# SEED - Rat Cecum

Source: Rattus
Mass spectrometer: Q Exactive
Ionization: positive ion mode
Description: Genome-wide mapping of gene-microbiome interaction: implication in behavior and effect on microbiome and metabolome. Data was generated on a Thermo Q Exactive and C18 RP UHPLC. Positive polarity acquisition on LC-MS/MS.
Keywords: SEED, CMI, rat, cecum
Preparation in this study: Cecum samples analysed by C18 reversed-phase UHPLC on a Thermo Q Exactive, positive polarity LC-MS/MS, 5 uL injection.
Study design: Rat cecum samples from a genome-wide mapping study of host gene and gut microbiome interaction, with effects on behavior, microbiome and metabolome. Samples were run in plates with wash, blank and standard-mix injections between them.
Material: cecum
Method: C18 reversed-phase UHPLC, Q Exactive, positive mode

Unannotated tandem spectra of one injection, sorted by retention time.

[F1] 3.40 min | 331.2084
very strong, > 50 %: 331.2073 | medium, 4–15 %: 295.0970 | weak, ≤ 4 %: 70.0654 98.0879

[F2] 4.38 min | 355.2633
very strong, > 50 %: 355.2651 | strong, 15–50 %: 81.0700 | medium, 4–15 %: 159.1167 105.0698 213.1635 95.0855 147.1165 145.1006 135.1169 199.1477 161.1322 107.0854 119.0851 93.0699 121.1011 131.0854 133.1011 337.2527 173.1323 109.1013 227.1791 245.1537 227.1429 319.2433 157.1012 171.1165 | weak, ≤ 4 %: 185.1326 79.0544 201.1642 67.0545 309.2561 143.0853 175.1473 259.1689 187.1486 207.1383

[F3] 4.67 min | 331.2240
very strong, > 50 %: 331.2238 | medium, 4–15 %: 100.7005 143.7585 247.5759 63.2030 114.4743 61.5786

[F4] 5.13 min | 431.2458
very strong, > 50 %: 431.2441 | strong, 15–50 %: 413.2336 | weak, ≤ 4 %: 350.2234 264.2748 130.8706 77.0223 68.9939

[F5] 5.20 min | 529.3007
very strong, > 50 %: 404.2176 180.1017 | medium, 4–15 %: 303.1701 405.2231 334.1377 295.8856 80.9481 201.8704 181.1049 74.9081 59.9698 77.1070

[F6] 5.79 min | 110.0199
very strong, > 50 %: 87.0041 | medium, 4–15 %: 96.0093 67.0546 77.9989 72.9374 90.9475 | weak, ≤ 4 %: 81.0703

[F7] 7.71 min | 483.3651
very strong, > 50 %: 483.3656 | strong, 15–50 %: 115.0364 | medium, 4–15 %: 192.8383 134.8263 60.0089 100.1282 61.0883 73.9646

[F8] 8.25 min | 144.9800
very strong, > 50 %: 121.9660 | strong, 15–50 %: 62.9294 | medium, 4–15 %: 103.9554 | weak, ≤ 4 %: 144.9820

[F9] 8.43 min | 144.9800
very strong, > 50 %: 121.9660 | strong, 15–50 %: 62.9294 | medium, 4–15 %: 103.9554 | weak, ≤ 4 %: 144.9820

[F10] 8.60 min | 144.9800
very strong, > 50 %: 121.9660 | strong, 15–50 %: 62.9294 | medium, 4–15 %: 103.9554 | weak, ≤ 4 %: 144.9820

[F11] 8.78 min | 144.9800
very strong, > 50 %: 121.9661 | strong, 15–50 %: 62.9294 | medium, 4–15 %: 103.9555 | weak, ≤ 4 %: 144.9821

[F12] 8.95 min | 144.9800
very strong, > 50 %: 121.9660 | strong, 15–50 %: 62.9294 | medium, 4–15 %: 103.9554 | weak, ≤ 4 %: 144.9820

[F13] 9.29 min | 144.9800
very strong, > 50 %: 121.9660 | strong, 15–50 %: 62.9294 | medium, 4–15 %: 103.9555 | weak, ≤ 4 %: 144.9820

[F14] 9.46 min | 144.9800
very strong, > 50 %: 121.9660 | strong, 15–50 %: 62.9294 | medium, 4–15 %: 103.9555 | weak, ≤ 4 %: 144.9821

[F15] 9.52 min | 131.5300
very strong, > 50 %: 88.0042 | strong, 15–50 %: 97.0095 62.9295 121.9660 89.0020 115.9638 | medium, 4–15 %: 116.9716 90.9032 87.0045 57.9354 82.0500 100.8772

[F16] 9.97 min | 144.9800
very strong, > 50 %: 121.9660 | strong, 15–50 %: 62.9294 | medium, 4–15 %: 103.9555 | weak, ≤ 4 %: 120.9651 144.9828

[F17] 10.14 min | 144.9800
very strong, > 50 %: 121.9660 | strong, 15–50 %: 62.9294 | medium, 4–15 %: 103.9554 | weak, ≤ 4 %: 144.9818

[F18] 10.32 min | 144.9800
very strong, > 50 %: 121.9660 | strong, 15–50 %: 62.9294 | medium, 4–15 %: 103.9554 | weak, ≤ 4 %: 144.9820

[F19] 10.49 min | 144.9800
very strong, > 50 %: 121.9661 | strong, 15–50 %: 62.9294 | medium, 4–15 %: 103.9555 | weak, ≤ 4 %: 144.9820

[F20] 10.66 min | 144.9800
very strong, > 50 %: 121.9661 | strong, 15–50 %: 62.9294 | medium, 4–15 %: 103.9555 | weak, ≤ 4 %: 144.9821

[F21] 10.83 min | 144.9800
very strong, > 50 %: 121.9661 | strong, 15–50 %: 62.9294 | medium, 4–15 %: 103.9555 | weak, ≤ 4 %: 144.9820

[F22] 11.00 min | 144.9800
very strong, > 50 %: 121.9661 | strong, 15–50 %: 62.9295 | medium, 4–15 %: 103.9555 | weak, ≤ 4 %: 144.9821
